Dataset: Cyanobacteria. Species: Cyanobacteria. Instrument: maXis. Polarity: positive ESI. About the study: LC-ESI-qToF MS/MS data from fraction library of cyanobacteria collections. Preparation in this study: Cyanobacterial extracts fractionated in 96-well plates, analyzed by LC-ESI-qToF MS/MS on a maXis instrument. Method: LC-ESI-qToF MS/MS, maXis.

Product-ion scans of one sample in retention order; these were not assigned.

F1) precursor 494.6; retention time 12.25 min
494.6 | 96; 494.6 | 866; 494.4 | 110; 494.3 | 104; 492.5 | 183; 492.3 | 100; 492.3 | 106; 491.5 | 91; 491.5 | 76; 491.4 | 96; 490.5 | 91; 471.8 | 85; 426.2 | 74; 418.3 | 91; 373.9 | 81; 362.9 | 155; 361.9 | 89; 341.0 | 96; 338.3 | 89; 294.9 | 140; 289.8 | 79; 289.1 | 96; 284.3 | 85; 271.3 | 98; 254.3 | 104; 242.8 | 76; 242.3 | 151; 226.9 | 1000; 222.4 | 81; 159.0 | 191; 158.0 | 102; 157.0 | 70

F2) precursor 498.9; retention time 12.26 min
498.5 | 35; 496.8 | 53; 496.5 | 33; 496.3 | 45; 495.6 | 93; 467.3 | 67; 457.4 | 48; 444.3 | 52; 418.3 | 45; 388.8 | 46; 367.4 | 66; 363.9 | 41; 362.9 | 232; 341.0 | 41; 294.9 | 81; 271.3 | 52; 259.9 | 44; 259.1 | 57; 249.2 | 51; 229.0 | 36; 228.0 | 60; 227.0 | 1000; 193.2 | 53; 184.9 | 47; 166.1 | 51; 162.6 | 42; 159.0 | 223; 145.1 | 52; 113.4 | 51; 100.6 | 65; 91.0 | 53; 71.8 | 60

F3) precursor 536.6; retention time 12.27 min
536.6 | 1000; 534.6 | 165; 533.8 | 96; 533.3 | 79; 533.3 | 92; 532.4 | 109; 504.3 | 86; 501.3 | 88; 500.0 | 79; 492.6 | 116; 482.6 | 94; 470.9 | 81; 465.5 | 83; 463.8 | 88; 398.6 | 81; 379.9 | 96; 366.4 | 96; 364.2 | 79; 363.3 | 79; 328.9 | 94; 319.4 | 92; 286.3 | 99; 285.3 | 77; 284.3 | 135; 282.3 | 169; 280.3 | 90; 266.0 | 90; 256.3 | 154; 255.3 | 105; 254.3 | 81; 240.9 | 77; 229.1 | 79; 226.9 | 133; 159.0 | 103; 104.1 | 92; 91.0 | 101

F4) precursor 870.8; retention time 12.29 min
868.8 | 83; 867.7 | 129; 852.7 | 83; 838.8 | 86; 832.3 | 136; 831.3 | 196; 830.4 | 119; 759.6 | 83; 704.9 | 98; 703.0 | 86; 702.9 | 152; 669.2 | 109; 635.9 | 148; 634.9 | 90; 616.9 | 83; 578.4 | 81; 566.9 | 319; 498.9 | 194; 489.8 | 81; 432.9 | 83; 430.9 | 290; 403.1 | 83; 392.9 | 94; 389.2 | 83; 362.9 | 217; 301.4 | 83; 294.9 | 94; 294.0 | 102; 268.9 | 113; 227.0 | 1000; 159.0 | 240; 151.3 | 90; 133.9 | 90; 132.9 | 88; 121.8 | 111; 79.8 | 104

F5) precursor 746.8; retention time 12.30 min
746.8 | 57; 746.6 | 12; 744.8 | 39; 744.5 | 15; 743.9 | 17; 742.7 | 12; 711.4 | 167; 710.4 | 234; 710.2 | 12; 709.6 | 14; 709.4 | 1000; 708.4 | 12; 708.3 | 12; 700.9 | 12; 694.5 | 18; 694.3 | 24; 693.6 | 16; 693.3 | 52; 654.3 | 11; 653.3 | 24; 630.5 | 11; 549.2 | 13; 521.2 | 21; 472.9 | 12; 472.9 | 13; 466.6 | 15; 430.9 | 22; 331.1 | 13; 310.2 | 13; 298.1 | 16; 235.1 | 13; 227.0 | 61; 226.6 | 13; 161.3 | 12; 159.0 | 12; 103.1 | 11

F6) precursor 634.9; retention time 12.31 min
634.6 | 88; 634.6 | 60; 632.5 | 47; 598.4 | 100; 571.4 | 59; 566.9 | 70; 558.6 | 74; 538.6 | 47; 537.6 | 73; 537.2 | 61; 532.6 | 49; 499.9 | 60; 499.2 | 49; 498.9 | 127; 431.9 | 47; 430.9 | 668; 388.9 | 50; 365.0 | 50; 363.9 | 94; 362.9 | 784; 362.7 | 55; 352.8 | 56; 320.9 | 57; 311.3 | 54; 310.3 | 48; 283.3 | 49; 282.3 | 52; 231.4 | 52; 228.0 | 124; 227.0 | 1000; 201.0 | 49; 159.0 | 397; 140.1 | 55; 136.4 | 54; 114.9 | 53; 68.1 | 66

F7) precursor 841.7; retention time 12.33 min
841.7 | 625; 770.8 | 81; 703.9 | 64; 702.9 | 237; 634.9 | 78; 629.2 | 42; 587.5 | 46; 586.5 | 63; 585.5 | 141; 566.9 | 178; 566.8 | 41; 551.5 | 53; 518.3 | 41; 499.6 | 50; 498.9 | 142; 488.9 | 60; 449.4 | 42; 437.9 | 42; 432.9 | 51; 430.9 | 250; 420.9 | 42; 376.3 | 47; 362.9 | 182; 357.2 | 47; 327.7 | 52; 292.0 | 44; 291.2 | 229; 243.0 | 58; 229.0 | 74; 228.0 | 49; 227.0 | 1000; 201.0 | 46; 177.1 | 43; 159.0 | 167; 123.1 | 44; 111.6 | 56

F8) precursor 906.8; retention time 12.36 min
906.8 | 94; 905.2 | 86; 903.6 | 147; 838.9 | 109; 775.2 | 90; 771.9 | 162; 770.8 | 393; 727.0 | 74; 704.3 | 80; 702.9 | 317; 666.4 | 84; 655.4 | 76; 635.9 | 97; 634.9 | 168; 568.9 | 97; 566.9 | 155; 498.9 | 212; 496.9 | 101; 476.3 | 105; 431.9 | 74; 430.9 | 164; 388.8 | 76; 365.2 | 90; 362.9 | 177; 306.1 | 78; 295.2 | 76; 294.9 | 158; 270.0 | 74; 228.0 | 134; 227.0 | 1000; 217.3 | 88; 209.4 | 95; 159.0 | 229; 106.9 | 94; 104.4 | 80; 75.3 | 84

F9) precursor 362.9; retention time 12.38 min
363.2 | 65; 361.2 | 49; 361.1 | 127; 360.2 | 85; 343.0 | 62; 319.9 | 50; 316.9 | 62; 229.0 | 53; 228.0 | 67; 227.0 | 1000; 226.8 | 55; 226.8 | 59; 207.5 | 47; 203.5 | 50; 160.0 | 77; 159.0 | 683; 158.9 | 59; 158.5 | 51; 147.8 | 65; 106.2 | 57; 92.3 | 59; 83.1 | 57; 73.0 | 67; 68.6 | 59; 65.2 | 69; 62.8 | 62

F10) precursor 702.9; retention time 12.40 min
702.9 | 83; 700.5 | 81; 699.7 | 81; 699.6 | 141; 699.5 | 123; 668.3 | 85; 660.5 | 81; 645.4 | 161; 634.9 | 169; 567.9 | 117; 566.9 | 241; 522.6 | 89; 500.9 | 89; 499.9 | 155; 498.9 | 294; 431.9 | 207; 430.9 | 839; 364.0 | 119; 362.9 | 320; 362.1 | 83; 361.1 | 91; 359.9 | 85; 349.1 | 89; 345.2 | 89; 289.1 | 159; 235.1 | 83; 229.0 | 81; 228.0 | 89; 227.0 | 1000; 207.9 | 81; 161.1 | 107; 159.0 | 607; 147.1 | 78; 140.4 | 81; 104.5 | 109; 104.2 | 117

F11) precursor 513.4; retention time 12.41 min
513.5 | 77; 513.4 | 1000; 513.3 | 38; 511.8 | 124; 511.6 | 65; 511.3 | 115; 510.8 | 55; 510.6 | 173; 510.3 | 55; 489.8 | 52; 482.3 | 107; 471.8 | 59; 469.4 | 53; 453.8 | 117; 444.3 | 62; 430.9 | 71; 356.4 | 59; 317.3 | 80; 276.8 | 67; 274.8 | 62; 243.9 | 73; 242.9 | 68; 242.3 | 62; 229.6 | 55; 227.0 | 200; 226.9 | 55; 212.2 | 70; 206.8 | 55; 184.9 | 74

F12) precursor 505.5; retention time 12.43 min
505.5 | 1000; 505.3 | 47; 505.2 | 28; 503.5 | 43; 503.5 | 84; 503.4 | 64; 502.5 | 82; 502.4 | 45; 465.2 | 49; 458.8 | 44; 441.3 | 53; 441.2 | 44; 437.1 | 41; 422.8 | 49; 412.1 | 58; 372.2 | 41; 371.2 | 45; 354.4 | 50; 337.5 | 53; 326.4 | 62; 320.9 | 34; 314.1 | 44; 299.2 | 45; 285.3 | 54; 256.3 | 45; 235.1 | 45; 234.9 | 47; 231.0 | 60; 159.0 | 51; 102.1 | 46

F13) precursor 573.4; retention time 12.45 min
573.4 | 67; 571.5 | 35; 571.3 | 52; 570.8 | 48; 540.9 | 39; 527.5 | 53; 507.5 | 161; 507.1 | 47; 506.5 | 350; 506.4 | 30; 506.3 | 50; 505.6 | 62; 505.5 | 1000; 504.9 | 38; 503.1 | 43; 502.5 | 36; 494.6 | 41; 493.4 | 42; 468.3 | 41; 430.9 | 39; 372.2 | 42; 368.1 | 52; 364.0 | 44; 322.9 | 47; 292.7 | 38; 284.9 | 46; 149.1 | 49; 144.9 | 41

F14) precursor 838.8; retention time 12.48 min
838.6 | 54; 771.8 | 53; 770.9 | 76; 704.9 | 77; 702.9 | 130; 634.9 | 134; 586.5 | 107; 585.4 | 137; 567.9 | 77; 566.9 | 408; 551.5 | 83; 505.5 | 130; 499.9 | 52; 498.9 | 90; 498.8 | 77; 496.3 | 72; 434.9 | 61; 430.9 | 107; 386.6 | 61; 362.9 | 90; 347.2 | 53; 293.2 | 56; 292.2 | 52; 291.2 | 333; 242.9 | 68; 237.9 | 56; 234.0 | 54; 228.9 | 54; 227.0 | 1000; 193.1 | 70; 173.8 | 77; 169.0 | 57; 159.0 | 78; 149.9 | 59; 147.0 | 53; 129.8 | 57

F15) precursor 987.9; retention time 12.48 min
985.0 | 40; 984.7 | 45; 719.8 | 35; 715.8 | 36; 703.0 | 47; 634.9 | 46; 567.9 | 50; 540.9 | 42; 523.5 | 42; 509.6 | 34; 508.5 | 53; 508.2 | 46; 507.5 | 64; 506.5 | 465; 505.5 | 1000; 505.2 | 37; 502.9 | 47; 498.9 | 37; 481.5 | 45; 456.8 | 35; 437.1 | 34; 432.9 | 41; 430.9 | 34; 404.9 | 42; 381.8 | 42; 375.8 | 37; 362.9 | 53; 294.9 | 34; 294.8 | 58; 269.0 | 40; 264.0 | 36; 243.9 | 39; 228.0 | 35; 226.9 | 160; 225.6 | 44; 216.9 | 34

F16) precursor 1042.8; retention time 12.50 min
1042.8 | 95; 977.7 | 129; 962.8 | 98; 906.8 | 270; 899.8 | 100; 880.5 | 104; 838.8 | 147; 804.9 | 95; 770.9 | 215; 718.8 | 88; 702.9 | 168; 634.9 | 93; 628.8 | 100; 582.4 | 109; 566.9 | 143; 558.9 | 107; 556.9 | 186; 506.6 | 88; 506.5 | 361; 505.5 | 311; 499.9 | 91; 498.9 | 274; 486.8 | 125; 430.9 | 877; 422.9 | 100; 363.9 | 206; 362.9 | 669; 353.4 | 111; 352.9 | 98; 294.9 | 136; 227.9 | 204; 227.0 | 1000; 175.7 | 91; 159.0 | 200; 123.1 | 93; 56.6 | 95

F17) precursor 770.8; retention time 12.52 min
770.8 | 61; 767.6 | 43; 766.5 | 46; 684.5 | 57; 634.9 | 216; 608.8 | 44; 585.2 | 44; 569.9 | 48; 568.9 | 43; 566.9 | 161; 498.9 | 331; 473.1 | 43; 434.1 | 45; 432.9 | 48; 431.9 | 46; 430.9 | 302; 430.3 | 48; 384.4 | 44; 362.9 | 148; 362.8 | 45; 297.1 | 48; 294.9 | 45; 291.2 | 45; 273.0 | 49; 242.9 | 44; 232.9 | 48; 229.0 | 44; 226.9 | 1000; 184.9 | 43; 161.0 | 45; 159.0 | 307; 117.2 | 49; 87.3 | 55; 82.1 | 54; 76.8 | 53; 50.7 | 43
